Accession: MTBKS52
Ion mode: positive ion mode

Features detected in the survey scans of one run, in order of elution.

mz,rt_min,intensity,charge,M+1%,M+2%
676.683,16.26,4.2e1,-,-,-
182.193,16.26,3.4e1,-,-,-
508.489,16.26,3.4e1,-,-,-
591.577,16.26,3.2e1,-,-,-
586.535,16.26,3.2e1,-,-,-
561.525,16.26,3.2e1,-,-,-
645.618,16.26,3.0e1,-,-,-
102.132,16.26,2.3e1,-,-,-
632.605,16.27,5.1e1,-,-,-
609.607,16.27,5.1e1,-,-,-
103.959,16.27,2.7e1,-,-,-
642.210,16.27,2.4e1,-,-,-
413.275,16.27,2.2e1,-,-,-
494.472,16.27,2.1e1,-,-,-
599.541,16.27,1.9e1,-,-,-
484.502,16.27,1.6e1,-,-,-
147.938,16.27,1.3e1,-,-,-
652.676,16.28,4.2e1,-,-,-
668.634,16.28,3.6e1,-,-,-
706.724,16.28,1.6e1,-,-,-
610.630,16.29,5.2e1,-,-,-
602.569,16.29,4.6e1,-,-,-
562.538,16.29,4.3e1,-,-,-
551.533,16.29,3.4e1,-,-,-
728.710,16.29,2.5e1,-,-,-
250.184,16.29,1.7e1,-,-,-
149.022,16.29,1.1e1,-,-,-
540.550,16.30,4.2e1,-,-,-
603.563,16.30,4.2e1,-,-,-
679.690,16.30,2.9e1,-,-,-
682.665,16.30,2.8e1,-,-,-
391.291,16.30,2.3e1,-,-,-
573.514,16.30,2.2e1,-,-,-
685.627,16.30,2.0e1,-,-,-
424.363,16.30,1.5e1,-,-,-
384.344,16.30,1.5e1,-,-,-
565.558,16.30,3.6e1,-,-,-
112.092,16.30,2.8e1,-,-,-
559.507,16.30,2.7e1,-,-,-
675.667,16.30,2.6e1,-,-,-
511.501,16.30,1.9e1,-,-,-
627.573,16.30,1.6e1,-,-,-
461.370,16.30,1.5e1,-,-,-
562.531,16.31,5.2e1,-,-,-
635.637,16.31,3.9e1,-,-,-
647.624,16.31,3.5e1,-,-,-
600.552,16.31,3.2e1,-,-,-
546.512,16.31,2.5e1,-,-,-
385.292,16.31,2.3e1,-,-,-
715.214,16.31,1.1e1,-,-,-
610.622,16.32,5.4e1,-,-,-
588.553,16.32,4.1e1,-,-,-
577.552,16.32,3.8e1,-,-,-
637.652,16.32,3.6e1,-,-,-
659.628,16.32,2.7e1,-,-,-
523.502,16.32,2.6e1,-,-,-
514.542,16.32,2.0e1,-,-,-
533.483,16.32,1.4e1,-,-,-
727.704,16.32,1.2e1,-,-,-
646.641,16.33,4.7e1,-,-,-
565.549,16.33,4.5e1,-,-,-
595.600,16.33,4.4e1,-,-,-
644.611,16.33,4.3e1,-,-,-
399.316,16.33,3.9e1,-,-,-
548.529,16.33,3.7e1,-,-,-
665.676,16.33,3.4e1,-,-,-
677.659,16.33,3.1e1,-,-,-
657.616,16.33,2.8e1,-,-,-
429.326,16.33,2.1e1,-,-,-
709.657,16.33,2.0e1,-,-,-
648.647,16.34,5.2e1,-,-,-
619.598,16.34,5.2e1,-,-,-
674.653,16.34,4.5e1,-,-,-
678.687,16.34,4.3e1,-,-,-
676.673,16.34,3.8e1,-,-,-
143.965,16.34,3.6e1,-,-,-
510.509,16.34,3.3e1,-,-,-
141.985,16.34,2.2e1,-,-,-
556.464,16.34,2.0e1,-,-,-
687.661,16.34,2.0e1,-,-,-
371.292,16.34,1.7e1,-,-,-
170.101,16.34,1.7e1,-,-,-
658.628,16.35,4.6e1,-,-,-
696.643,16.35,2.5e1,-,-,-
558.512,16.35,2.2e1,-,-,-
667.713,16.35,1.6e1,-,-,-
593.588,16.35,5.2e1,-,-,-
621.609,16.35,4.8e1,-,-,-
663.662,16.35,3.0e1,-,-,-
496.485,16.35,2.2e1,-,-,-
542.572,16.35,2.0e1,-,-,-
407.342,16.35,1.7e1,-,-,-
706.737,16.35,1.6e1,-,-,-
505.454,16.35,1.5e1,-,-,-
507.471,16.35,1.3e1,-,-,-
621.620,16.36,4.1e1,-,-,-
146.983,16.36,3.9e1,-,-,-
702.696,16.36,3.2e1,1,62,-
586.542,16.36,3.2e1,-,-,-
537.530,16.36,2.7e1,-,-,-
